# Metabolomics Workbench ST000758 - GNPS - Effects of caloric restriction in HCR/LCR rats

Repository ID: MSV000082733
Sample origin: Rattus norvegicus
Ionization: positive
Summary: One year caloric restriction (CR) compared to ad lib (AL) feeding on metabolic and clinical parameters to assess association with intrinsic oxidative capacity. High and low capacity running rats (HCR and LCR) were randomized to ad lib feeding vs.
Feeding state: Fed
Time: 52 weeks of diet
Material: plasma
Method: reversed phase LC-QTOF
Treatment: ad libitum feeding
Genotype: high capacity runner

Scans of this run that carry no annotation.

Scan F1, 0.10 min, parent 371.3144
371.3114 72
354.3742 17
311.0263 11
268.9778 72
268.2645 100
267.0070 7
266.9874 10
222.9978 18
166.9523 6
147.0630 5
129.0517 29
98.9737 16
95.0855 6
59.0618 35

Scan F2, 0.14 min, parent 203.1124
168.0999 13
161.1000 6
161.0664 42
161.0311 10
159.0901 10
143.0535 20
143.0166 18
119.0265 12
119.0201 14
101.9508 8
101.0093 100
83.0077 18
82.9981 38

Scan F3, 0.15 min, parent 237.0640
219.0868 5
219.0654 6
219.0512 9
219.0159 15
195.0357 5
177.0458 19
177.0058 15
159.0330 29
158.9959 63
116.9891 7
116.9682 6
98.9763 100
56.9683 8
54.9857 6

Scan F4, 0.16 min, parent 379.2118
318.9965 4
293.0197 8
275.0094 11
274.9728 6
258.9597 14
257.0016 10
256.9659 21
232.9637 21
214.9543 100
198.9579 4
196.9433 9
172.9455 14
154.9320 7
149.0242 8

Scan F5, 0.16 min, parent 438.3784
438.3764 100
421.3549 70
385.2542 6
336.9861 12
317.9844 9
275.9788 9
274.9756 13
257.9725 10
256.9662 22
255.9830 6
239.1496 55
177.1150 16
133.0886 13
89.0609 12

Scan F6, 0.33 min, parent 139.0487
121.0334 100
97.0330 2
95.0549 10
93.0406 65
68.0476 6
66.0319 21

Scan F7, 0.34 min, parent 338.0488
285.0465 14
283.0495 2
232.0445 7
230.0474 2
196.0639 3
179.0402 100
177.0435 100
141.0664 2
105.0901 3
90.0612 3
88.0646 17
73.0352 4
71.0386 18

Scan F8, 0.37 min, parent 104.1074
60.0800 100
59.0722 7
58.0644 85

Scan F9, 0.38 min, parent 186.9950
186.9948 25
112.8961 39
104.9927 100

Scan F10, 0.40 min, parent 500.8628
402.9229 34
402.7219 45
344.7575 28
336.8930 66
318.9207 100
302.9403 28
278.9045 50
270.8274 61
268.8321 63
262.7594 27
220.9418 52
138.9389 65
114.8943 39
112.8962 95

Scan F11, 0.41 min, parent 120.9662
120.9690 100
103.1142 5
93.0679 3
79.9932 37
67.9926 3
61.0682 58
61.0436 52
53.0078 1

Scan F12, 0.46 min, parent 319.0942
319.0954 100
301.2149 9
274.9080 9
258.9920 2
236.9172 15
234.9209 3
220.9430 29
218.9420 17
189.1618 5
176.8747 5
160.9039 2
138.9389 68
136.9405 37
94.9304 9

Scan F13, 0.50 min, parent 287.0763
287.0756 100
227.1406 3
189.0484 6
183.1169 12
166.9866 3
122.9655 2
94.9338 2
94.9235 4
93.0688 2
78.9623 6

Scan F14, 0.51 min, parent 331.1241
331.1239 82
314.1677 6
314.1439 3
296.2318 10
296.2214 3
289.1078 3
278.2183 8
271.1016 100
270.9476 4
249.1154 3
206.0903 2
149.0228 2
112.8967 3
104.9923 83

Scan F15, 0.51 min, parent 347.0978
347.0959 34
329.2067 5
287.7433 3
287.0750 74
120.9659 100

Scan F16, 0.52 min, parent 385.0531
385.0526 100
368.2774 9
367.2360 3
361.1356 3
325.0353 26
324.9797 3
324.9402 4
304.1979 3
303.1230 3
303.1073 2
303.0953 4
303.0500 42
287.0901 3
136.9386 26

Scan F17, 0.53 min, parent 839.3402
839.3367 13
453.1663 100
425.1350 46

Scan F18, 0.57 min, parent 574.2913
574.2888 100
557.3852 10
515.2173 41
514.1799 23
459.2748 3
454.1819 4
454.1644 4
348.1006 3
288.0843 3
184.0746 3
177.1109 3
133.0852 5
120.9669 3
89.0648 2

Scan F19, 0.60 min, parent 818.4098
818.4046 21
432.2374 49
415.2115 100
404.2061 13
387.1789 22
281.1383 5
267.1206 2
135.0796 3
119.0856 11

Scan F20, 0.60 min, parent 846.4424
846.4402 16
432.2369 42
415.2103 100
397.2002 2
295.1173 2
281.1380 8
135.0801 4
119.0855 12

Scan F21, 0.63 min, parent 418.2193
418.2181 100
401.3493 5
401.1867 6
401.1689 5
358.1872 5
340.1700 15
339.2315 4
281.1034 3
137.0843 4
135.0787 6
121.0915 14
121.0610 3
120.0892 61
119.0843 56

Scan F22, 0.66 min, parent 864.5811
864.5718 28
454.1693 26
453.1666 21
450.2084 21
450.1805 10
434.2339 20
433.2316 16
432.2484 14
432.2340 16
417.2176 31
417.2028 9
416.2121 28
415.2105 100
281.1322 10

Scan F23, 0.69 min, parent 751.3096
751.3093 11
455.1733 10
454.1664 6
453.1670 12
437.1918 100
433.2478 3
432.2346 3
416.2171 6
415.2117 4
337.1029 8

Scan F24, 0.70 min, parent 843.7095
473.2561 3
457.1794 13
456.1707 16
455.1883 4
455.1656 14
454.1650 3
453.1671 100
437.1871 6
432.2420 6
429.2978 9
429.2476 3
429.2358 3
415.2130 4
411.2371 4

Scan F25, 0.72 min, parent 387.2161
370.1862 6
331.1306 100
314.1232 5
275.0676 10
231.0785 5
227.0457 3
175.0147 32
105.0700 4
83.0499 2

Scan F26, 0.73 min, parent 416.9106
357.1636 3
147.0655 2
136.0836 8
135.0804 12
133.0627 2
121.0910 15
120.0890 67
119.0856 100
117.0669 3
108.0883 2
91.0566 4

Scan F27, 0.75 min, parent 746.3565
746.3605 6
454.1694 4
453.1685 6
432.2401 44
425.1519 3
416.2161 3
415.2113 100
332.1445 4
331.1663 2
315.1234 2
281.1399 6
149.0595 3
135.0796 4
119.0850 12

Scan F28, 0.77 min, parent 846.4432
846.4431 11
432.2388 30
415.2119 100
281.1386 7
135.0806 3
119.0861 10

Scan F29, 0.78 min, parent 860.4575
860.4500 22
454.1815 3
446.2527 54
445.1013 2
437.1924 10
432.2408 11
429.2286 100
427.8647 2
415.2127 23
295.1550 3
295.1171 2
133.1003 4
119.0860 10

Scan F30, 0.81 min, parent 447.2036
447.2059 100
430.2310 62
416.2234 7
391.1400 7
387.1903 6
353.1860 23
331.1250 9
297.1259 10
273.2192 15
255.2097 8
165.0311 6
133.1019 8
120.0884 8
119.0841 13

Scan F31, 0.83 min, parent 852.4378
438.1974 100
437.1931 99

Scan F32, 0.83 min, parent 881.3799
881.3752 18
467.2935 2
467.1820 100
453.1641 13
437.1990 3

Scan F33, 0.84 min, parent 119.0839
119.0870 100
117.0684 14
115.0562 5
104.0631 13
103.0578 10
102.0480 5
91.0563 57
79.0562 7
78.0483 15
77.0419 33
65.0398 10
63.0268 4
59.0520 43
51.0272 9

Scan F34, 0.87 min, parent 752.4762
752.4766 3
454.1690 3
453.1670 2
432.2385 17
415.2115 100
397.2001 2
303.2367 3
281.1393 8
135.0800 3
119.0859 10

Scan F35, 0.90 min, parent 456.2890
456.2829 100
454.7170 4
439.3219 3
439.2665 2
360.1934 2
354.2157 3
336.1878 2
261.1046 2
230.2485 2
163.0769 2
156.1385 8
114.0894 2
88.1134 45
59.0624 10

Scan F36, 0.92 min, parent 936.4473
936.4602 18
936.4337 30
919.4127 6
616.1733 35
522.2392 23
505.2113 12
449.1473 52
432.2379 31
415.2120 100
397.1928 2
393.0871 8
281.1378 10
135.0805 2
119.0853 8

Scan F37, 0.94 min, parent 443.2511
443.2552 100
425.1920 4
399.1888 8
398.1898 6
383.2636 7
383.1859 25
365.1758 54
341.2275 5
339.0055 8
230.2514 6
218.9959 4
147.1173 8
119.0847 11
59.0621 49

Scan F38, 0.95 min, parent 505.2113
505.2114 13
488.2600 4
488.1999 9
449.1505 100
445.1852 11
423.1682 4
423.1515 4
393.0888 94
381.1680 6
337.0236 33
227.0491 5

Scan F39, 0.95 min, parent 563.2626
563.2655 100
503.1636 1
503.1368 9
485.2070 1
459.1897 2
416.2152 1
59.0628 13

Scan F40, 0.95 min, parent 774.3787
756.3911 3
730.3886 4
714.1411 14
454.1670 13
453.1635 14
438.1956 4
432.2363 47
415.2126 100
360.1789 19
343.1532 19
281.1383 12
163.0759 14
147.0706 3
119.0878 14

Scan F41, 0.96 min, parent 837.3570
837.3580 22
777.3843 5
616.1667 3
495.2134 65
453.1670 100
423.1560 76
416.2067 4

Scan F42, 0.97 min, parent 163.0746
163.0759 90
117.0708 4
105.0340 100
77.0535 11
77.0397 66
53.0409 2
51.0255 9

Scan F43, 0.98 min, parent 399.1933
399.1931 63
356.9753 4
343.1311 100
338.9707 10
299.1668 6
287.0667 20
283.1053 4
256.9665 4
235.1517 3
227.0464 7
199.0705 5
175.0158 6
119.0867 14
83.0503 7

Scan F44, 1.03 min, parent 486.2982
486.2967 100
469.3150 1
469.2623 21
433.3705 2
283.1792 4
173.1372 5
141.0890 1
135.0816 1
133.0664 2
119.0830 3
102.1375 1
102.1302 1
89.1104 2
88.1134 31

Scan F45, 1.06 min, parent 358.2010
358.1971 31
341.1738 7
341.0937 100
323.2177 6
313.1535 13
309.2043 17
281.2185 7
277.2094 5
277.1788 5
274.9736 20
256.9627 54
253.1440 10
247.0516 12
196.9158 7

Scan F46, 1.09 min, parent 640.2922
640.2915 100
580.2686 39
524.2538 16
524.2181 3
521.1979 11
477.2065 1
477.1818 3
477.1685 5
341.1802 11
296.0597 3
236.9794 1
104.1060 2

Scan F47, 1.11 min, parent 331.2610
331.2618 57
314.1464 96
313.2373 5
313.1511 5
295.2232 6
277.2078 4
240.0756 8
215.1745 5
206.0895 34
205.0853 19
150.0254 60
149.0228 100
92.0578 55
91.0553 85

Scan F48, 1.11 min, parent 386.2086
386.2096 40
369.1811 31
313.1201 100
281.1748 13
257.0535 4
219.1366 16
215.1424 35
201.1295 7
187.1102 8
183.1152 6
173.1317 10
159.0801 16
119.0875 4
57.0728 5

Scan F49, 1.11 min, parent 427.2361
427.2337 100
409.3051 6
409.2751 4
367.2314 7
349.2009 5
329.1110 8
323.0345 3
305.0029 5
119.0944 7
119.0806 1
91.0568 4
89.1153 4
88.1149 7
59.0618 51

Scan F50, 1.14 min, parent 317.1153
317.1172 100
300.2627 31
282.2512 26
281.2621 2
274.9772 15
264.2425 12
256.9652 42
246.2337 8
236.2440 4
214.9578 5
196.9541 12
196.9206 6
98.9765 9
57.0746 2

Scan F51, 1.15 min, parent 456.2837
456.2870 100
439.2343 1
421.2978 2
421.2593 2
398.2499 2
397.2128 3
337.1969 3
263.1236 1
156.1402 20
119.0882 2
98.0997 1
88.1135 6
60.0677 2
59.0657 11

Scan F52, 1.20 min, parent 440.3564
440.3532 82
423.3361 100
405.2686 7
380.1380 5
283.1828 9
283.1707 5
271.1370 4
241.1551 4
240.1468 5
239.1493 4
229.2021 4
177.1069 8
133.0866 6
89.0608 16

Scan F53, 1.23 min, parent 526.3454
526.3419 100
508.2917 2
502.3233 2
467.2764 22
455.1883 2
385.2924 2
385.2679 8
343.2784 2
337.2739 16
327.2000 2
287.2536 2
161.0173 3
104.1087 3
86.0956 2

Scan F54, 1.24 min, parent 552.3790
494.3228 100
493.2843 20
479.1790 7
476.3134 12
337.2761 3
319.1948 9
274.2705 8
184.0868 2
184.0735 14
104.1071 9

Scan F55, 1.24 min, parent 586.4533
586.4504 100
582.3128 7
569.4305 16
566.3057 2
556.3112 3
526.3552 6
504.7318 1
415.2528 25
371.2252 2
221.1321 2
184.0723 2
177.1142 2
133.0855 8
89.0622 4

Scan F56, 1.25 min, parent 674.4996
674.5013 100
657.4683 6
657.3383 4
657.3141 10
616.1710 5
614.2726 7
614.2100 4
614.1757 18
601.2599 6
545.1957 2
511.1650 6
503.3033 19
177.1104 3
89.0617 2

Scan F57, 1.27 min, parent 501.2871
501.2902 100
59.0630 20

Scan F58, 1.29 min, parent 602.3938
602.3938 8
544.3392 100
526.3320 5
184.0736 10
104.1079 3

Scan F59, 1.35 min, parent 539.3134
539.3117 100
537.5803 2
520.3367 2
509.7768 4
502.3272 13
502.2584 3
499.2199 2
473.2025 2
455.1818 7
443.1857 1
337.2692 2
319.1931 5
240.1018 2
104.1064 9

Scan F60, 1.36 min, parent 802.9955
802.9915 100
566.3278 26
547.1701 3
545.3370 3
544.3416 24
543.3227 4
542.3234 44
526.3228 4
521.3423 4
520.3422 35
502.3268 11
483.2490 12
184.0745 5
104.1082 6

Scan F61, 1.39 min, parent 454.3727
454.3734 100
437.3449 34
437.2736 3
393.2339 3
283.1740 43
265.1649 2
243.2440 5
243.2250 1
177.1111 6
149.0227 3
133.0847 13
104.1045 2
89.0607 8
87.0468 2

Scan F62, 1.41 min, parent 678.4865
678.4771 93
661.4549 13
619.2900 3
618.3090 100
618.1819 13
558.2876 13
539.3091 3
535.3192 3
527.3121 13
502.2590 5
499.2143 3
319.1927 3
291.2297 5
133.0856 2

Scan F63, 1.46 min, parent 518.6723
459.2480 100
313.2737 41
146.9813 25
86.0972 3

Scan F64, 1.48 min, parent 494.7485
476.3200 40
417.2363 6
374.9508 7
365.1696 12
311.2645 11
285.7239 3
251.0481 3
184.0728 100
125.0009 7
104.1086 24
102.1289 3
86.0948 14

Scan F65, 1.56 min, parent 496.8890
494.7540 2
479.3330 4
478.3282 30
419.2548 2
313.2730 6
258.1102 2
185.0760 3
184.0731 100
166.0620 2
124.9993 8
104.1076 21
86.0974 6

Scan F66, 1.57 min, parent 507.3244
507.3238 100
498.3201 5
496.3391 38
490.2394 5
480.3117 4
480.2847 2
478.3325 18
477.7945 2
462.2817 5
459.2473 17
419.2639 4
313.2728 4
184.0709 8
104.1064 10

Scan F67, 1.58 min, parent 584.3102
584.3114 76
567.4634 2
549.4457 5
525.2330 19
497.3411 100
496.3419 28
479.3440 3
479.3157 2
478.3319 3
421.2295 4
185.0749 4
184.0723 11
104.1061 7

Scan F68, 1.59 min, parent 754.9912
754.9904 100
518.3231 71
507.3166 1
497.3463 4
496.3398 62
494.7756 2
478.3284 12
459.2482 18
386.0572 3
184.0724 10
104.1070 7

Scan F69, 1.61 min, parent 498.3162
496.7528 6
480.3351 62
478.3282 3
421.2626 4
315.2801 7
314.2777 3
186.0779 38
185.0769 48
184.0738 100
125.0003 7
106.1128 3
105.1104 11
104.1079 25
86.0981 5

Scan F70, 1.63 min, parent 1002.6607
1002.6592 100
999.4309 1
992.6801 1
991.6697 12
924.5593 1
754.9827 1
518.3215 2
510.3565 1
496.3408 6
478.3309 1
459.2431 1
184.0732 1
104.1074 1

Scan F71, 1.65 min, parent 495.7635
478.3296 41
419.2545 2
313.2735 6
258.1110 3
184.0735 100
125.0000 6
104.1080 23
86.0976 5

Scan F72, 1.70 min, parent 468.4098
451.3622 32
283.1750 100
239.1483 3
195.1215 3
177.1116 12
133.0856 21
89.0603 15

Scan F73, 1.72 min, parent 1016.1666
1016.1658 100
1014.6393 2
1013.6639 1
1013.6315 1
992.6863 1
991.6831 1
768.5020 1
544.3402 1
522.3545 3
519.3221 1
518.3215 1
497.3477 1
496.3418 4
104.1066 1

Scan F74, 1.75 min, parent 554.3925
554.3914 12
496.3399 100
478.3315 6
184.0723 12
104.1077 2

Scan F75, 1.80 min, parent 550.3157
550.3174 100
533.2885 99
413.1989 7
399.2092 6
309.1337 12
297.1306 5
279.1220 4
237.1622 22
235.1470 5
185.0773 4
184.0720 13
135.0805 4
133.0642 6
119.0843 34

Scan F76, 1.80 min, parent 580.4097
580.4099 10
522.3557 100
504.3440 6
184.0723 11
104.1065 2

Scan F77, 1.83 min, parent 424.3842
407.3370 58
239.1493 100
195.1227 3
177.1123 7
151.0964 3
133.0858 25
89.0606 14

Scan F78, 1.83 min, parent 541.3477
539.5958 9
511.7943 47
504.3463 100
504.2775 19
475.2099 15
457.2007 35
445.2660 12
445.2117 18
339.2941 19
321.2113 20
240.1011 11
184.0729 15
162.9460 9
104.1080 75

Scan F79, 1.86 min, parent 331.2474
331.2513 5
314.1429 5
313.1359 6
295.2276 10
281.1111 11
278.2195 7
277.2151 5
237.1610 8
235.1474 100
234.1464 5
220.1239 91
219.1168 4
205.1055 9
149.0261 8

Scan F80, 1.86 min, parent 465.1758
465.1720 7
344.2001 8
343.1949 9
331.1437 49
313.1340 7
281.1101 16
259.0146 11
237.1624 28
235.1484 100
223.1451 12
220.1249 33
207.1149 7
197.0719 14
119.0869 14

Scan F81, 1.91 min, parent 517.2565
517.2608 42
500.2875 6
458.2940 100
457.2879 23
414.2586 6
413.2855 5
334.3020 5
328.2909 13
327.2842 8
319.1919 4
161.0203 6
131.0084 4
119.0837 18
104.1067 8

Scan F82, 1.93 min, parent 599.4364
599.4340 66
526.2952 4
470.2275 2
364.1849 2
337.2049 23
319.1950 100

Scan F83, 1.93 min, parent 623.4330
587.3389 3
563.1890 3
561.3029 6
522.3635 9
522.3421 5
510.3731 4
510.3467 3
507.2811 3
483.2125 2
343.1954 100
185.0746 10
184.0727 50
125.0009 3
104.1067 4

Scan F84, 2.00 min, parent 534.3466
534.3444 100
532.6240 1
517.2582 21
475.2708 31
475.2240 1
474.2716 8
433.1516 1
383.1827 1
329.2953 2
328.2882 1
263.1290 1
119.0863 6
105.1114 1
104.1081 3

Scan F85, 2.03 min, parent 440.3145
440.3120 100
423.3776 5
423.3487 5
422.2997 15
397.2713 21
369.2064 5
320.1925 6
319.1992 7
299.2947 7
286.3019 5
268.2940 4
241.1584 5
240.1536 4
134.0883 5

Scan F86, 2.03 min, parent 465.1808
465.1781 100
448.2335 15
409.1284 7
409.1041 5
331.1476 19
283.1747 10
259.0166 59
256.9917 6
235.1479 9
220.1252 7
213.0552 30
147.0190 14
133.0827 8
113.0003 6

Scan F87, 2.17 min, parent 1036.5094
1036.5131 27
548.3018 43
547.2727 2
531.2758 100
411.1807 3
397.2024 6
307.1184 2
119.0860 4

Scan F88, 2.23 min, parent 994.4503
994.4499 58
977.4545 9
977.4224 10
921.3705 6
921.3382 3
865.3121 8
865.2621 6
506.2788 3
506.2433 31
489.2180 100
464.3183 6
433.1532 55
377.1192 5
377.0906 21

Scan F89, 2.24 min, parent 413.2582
413.2582 36
395.2878 6
378.1982 5
355.2184 8
354.2291 6
353.2390 10
313.2052 42
296.1969 4
295.1949 100
59.0610 2

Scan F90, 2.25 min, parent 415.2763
415.2805 37
373.2277 9
355.2152 28
331.2187 5
313.2048 43
295.1946 100

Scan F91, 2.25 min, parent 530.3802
530.3793 100
528.6830 1
471.3043 34
427.2785 1
347.3138 5
341.3058 16
291.2865 1
274.2744 2
131.0090 1
86.0976 1
